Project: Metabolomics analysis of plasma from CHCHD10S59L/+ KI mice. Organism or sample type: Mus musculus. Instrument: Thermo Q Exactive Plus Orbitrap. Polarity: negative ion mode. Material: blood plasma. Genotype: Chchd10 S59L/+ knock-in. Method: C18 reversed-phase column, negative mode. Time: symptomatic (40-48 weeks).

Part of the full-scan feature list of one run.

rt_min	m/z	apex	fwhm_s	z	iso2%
0.02	482.790	9.0e5	2	1	-
0.02	334.864	8.6e5	5	-	-
0.02	408.789	7.8e5	2	-	-
0.02	554.720	5.8e5	2	-	-
0.02	306.869	3.9e5	5	-	-
0.02	396.789	1.8e5	2	-	-
0.02	337.862	6.5e5	5	-	-
0.02	280.869	2.6e5	5	-	-
0.02	421.798	2.3e5	2	-	-
0.02	264.874	2.0e5	2	-	-
0.14	160.841	5.3e5	14	-	-
0.14	164.835	1.7e5	13	-	-
0.17	162.838	5.1e5	13	-	-
0.17	138.906	2.3e5	7	-	-
0.21	136.871	1.8e5	15	-	-
0.24	96.968	3.2e5	29	-	-
0.24	172.829	1.9e5	16	-	-
0.26	170.833	4.0e5	18	-	-
0.28	168.836	2.6e5	15	-	-
0.31	290.854	3.0e5	12	1	-
0.31	173.925	5.9e5	11	-	-
0.32	92.928	2.7e5	5	-	-
0.35	257.857	3.0e5	22	-	-
0.37	123.945	2.6e5	23	-	-
0.37	207.836	2.4e5	27	-	-
0.38	117.918	4.0e5	6	-	-
0.38	100.925	2.3e5	9	-	-
0.38	306.860	2.1e5	22	-	-
0.38	156.894	2.9e5	19	-	-
0.40	92.928	3.1e5	3	-	-
0.40	161.893	2.0e5	27	-	-
0.41	199.851	1.8e5	18	-	-
0.41	136.891	3.7e5	22	-	-
0.45	208.935	2.4e5	21	-	-
0.45	348.860	3.0e5	23	-	-
0.45	191.846	1.9e5	17	-	-
0.46	164.895	2.1e5	24	-	-
0.46	162.893	4.8e5	26	-	-
0.47	205.839	2.0e5	27	-	-
0.47	158.892	1.9e5	26	-	-
0.47	224.861	1.9e5	21	-	-
0.48	87.007	3.5e5	14	-	-
0.49	329.839	1.9e5	15	-	-
0.49	233.947	2.2e5	20	-	-
0.50	160.892	3.3e5	26	-	-
0.50	159.893	3.2e5	26	-	-
0.50	287.776	3.0e5	15	-	-
0.50	100.925	2.4e5	10	-	-
0.50	200.858	2.1e5	17	-	-
0.51	117.918	4.8e5	11	-	-
0.53	251.822	2.4e5	18	-	-
0.53	161.925	1.8e5	20	-	-
0.55	205.935	5.1e5	23	-	-
0.55	179.936	6.4e5	23	-	-
0.55	163.941	6.1e5	23	-	-
0.55	233.856	3.7e5	17	-	-
0.55	381.787	2.7e5	16	-	-
0.56	218.854	2.9e5	19	-	-
0.56	379.779	1.7e5	11	-	-
0.56	413.792	2.0e5	15	-	-
0.56	117.924	1.7e5	10	-	-
0.57	350.859	4.8e5	18	-	-
0.57	342.825	3.1e5	18	-	-
0.57	500.785	3.0e5	17	-	-
0.57	376.784	2.0e5	15	-	-
0.58	90.932	7.9e5	36	-	-
0.58	262.851	5.3e5	16	-	-
0.58	217.861	3.8e5	18	-	-
0.58	353.856	3.4e5	17	-	-
0.58	311.834	2.6e5	17	-	-
0.58	237.930	2.1e5	19	-	-
0.58	104.927	2.8e5	5	-	-
0.58	205.861	2.6e5	18	-	-
0.58	469.782	2.3e5	15	-	-
0.58	441.787	1.8e5	15	-	-
0.59	309.857	1.1e6	19	-	-
0.59	216.853	4.3e5	21	-	-
0.59	257.914	2.5e5	21	-	-
0.59	173.871	2.0e5	17	-	-
0.59	203.845	1.8e5	18	-	-
0.59	467.712	1.7e5	14	1	-
0.60	278.854	6.6e5	19	-	-
0.60	189.850	4.7e5	19	-	-
0.60	92.928	3.4e5	12	-	-
0.60	241.883	2.2e5	19	-	-
0.60	378.779	1.0e6	16	-	-
0.60	239.903	8.6e5	22	-	-
0.60	324.859	5.9e5	18	-	-
0.60	259.856	4.7e5	17	-	-
0.60	311.852	4.5e5	18	1	18
0.60	146.923	3.6e5	25	-	-
0.60	285.909	3.3e5	22	-	-
0.60	145.923	3.0e5	22	-	-
0.60	395.781	2.2e5	12	-	-
0.60	187.850	1.8e5	15	-	-
0.60	420.842	1.8e5	16	-	-
0.60	148.918	1.7e5	21	-	-
0.61	233.931	7.1e5	23	-	-
0.61	156.894	2.7e5	8	-	-
0.61	315.864	2.1e5	23	-	-
0.62	356.831	3.0e5	18	-	-
0.63	466.834	3.1e5	2	1	17
0.64	391.810	4.2e5	2	1	-
0.64	347.837	3.3e5	2	1	-
0.64	439.815	2.2e5	2	-	-
0.64	273.911	1.8e5	2	-	-
0.64	318.817	1.6e5	2	-	-
0.64	281.855	1.6e5	2	-	-
0.64	265.878	1.7e5	3	-	-
0.64	232.906	1.6e5	2	-	-
0.65	322.887	6.7e5	2	-	-
0.65	114.988	6.3e5	2	-	-
0.65	389.887	4.4e5	2	1	24
0.65	148.949	3.8e5	3	-	-
0.65	363.815	2.6e5	3	1	-
0.65	324.883	2.5e5	2	-	-
0.65	102.987	2.4e5	4	-	-
0.65	231.909	2.3e5	2	-	-
0.65	230.909	1.0e6	2	-	-
0.65	535.823	6.7e5	1	1	18
0.65	330.840	6.3e5	2	1	-
0.65	548.853	6.1e5	2	1	24
0.65	482.812	5.1e5	3	-	-
0.65	314.862	5.1e5	2	-	-
0.65	532.876	5.0e5	1	1	29
0.65	360.867	4.8e5	2	1	-
0.65	308.907	4.7e5	2	-	-
0.65	118.965	4.3e5	4	-	-
0.65	200.880	4.3e5	3	-	-
0.65	278.908	3.9e5	2	1	48
0.65	551.800	3.6e5	2	-	-
0.65	564.830	3.5e5	2	-	-
0.65	184.903	3.5e5	2	-	-
0.65	218.982	3.4e5	3	-	-
0.65	519.845	3.2e5	1	-	-
0.65	444.820	2.9e5	2	1	-
0.65	452.845	2.3e5	2	-	-
0.65	438.864	2.3e5	2	-	-
0.65	508.737	2.2e5	2	-	-
0.65	665.781	2.2e5	1	-	-
0.65	431.789	2.1e5	2	-	-
0.65	460.798	1.9e5	2	-	-
0.65	150.946	1.8e5	2	-	-
0.65	612.770	1.7e5	2	-	-
0.65	344.889	1.7e5	2	-	-
0.66	164.927	8.9e5	3	-	-
0.66	178.948	6.0e5	3	-	-
0.66	320.887	3.4e5	2	-	-
0.66	166.924	3.3e5	2	-	-
0.66	262.931	3.0e5	2	1	64
0.66	157.862	2.8e5	2	-	-
0.66	292.930	2.6e5	2	-	-
0.66	247.886	2.5e5	2	1	-
0.66	244.964	2.4e5	2	-	-
0.66	428.843	1.8e5	2	-	-
0.66	516.897	1.7e5	1	1	64
0.66	215.868	9.9e5	2	-	-
0.66	486.883	8.3e5	1	-	-
0.66	217.865	6.4e5	2	-	-
0.66	197.902	5.6e5	25	-	-
0.66	502.860	5.4e5	1	-	-
0.66	470.905	4.5e5	1	-	-
0.66	473.852	4.2e5	1	-	-
0.66	489.829	4.2e5	1	-	-
0.66	227.894	3.9e5	24	-	-
0.66	616.841	3.5e5	1	-	-
0.66	382.849	2.3e5	1	-	-
0.66	199.899	2.3e5	25	-	-
0.66	632.818	2.2e5	1	-	-
0.66	159.859	2.1e5	2	-	-
0.66	398.826	2.1e5	2	-	-
0.66	603.810	2.0e5	1	-	-
0.66	163.897	1.8e5	2	-	-
0.66	187.873	1.7e5	2	-	-
0.66	125.872	1.6e5	3	-	-
0.67	113.925	9.1e5	21	-	-
0.67	359.872	8.8e5	1	-	-
0.67	343.894	6.1e5	1	-	-
0.67	427.859	5.8e5	1	-	-
0.67	268.869	5.6e5	1	-	-
0.67	408.935	5.0e5	1	-	-
0.67	329.839	2.8e5	1	-	-
0.67	456.865	2.8e5	1	-	-
0.67	340.947	2.7e5	1	-	-
0.67	132.867	2.7e5	1	-	-
0.67	298.897	2.2e5	1	-	-
0.67	252.891	1.8e5	1	-	-
0.67	508.876	8.6e5	1	1	-
0.67	492.899	7.6e5	1	-	-
0.67	576.863	6.6e5	1	-	-
0.67	560.887	5.6e5	1	-	-
0.67	411.882	4.8e5	1	-	-
0.67	524.851	3.6e5	1	-	-
0.67	420.842	2.9e5	2	-	-
0.67	495.846	2.8e5	2	-	-
0.67	336.856	2.8e5	1	-	-
0.67	563.833	2.4e5	1	-	-
0.67	404.843	2.0e5	2	-	-
0.67	320.879	1.9e5	1	-	-
0.67	133.923	1.9e5	2	-	-
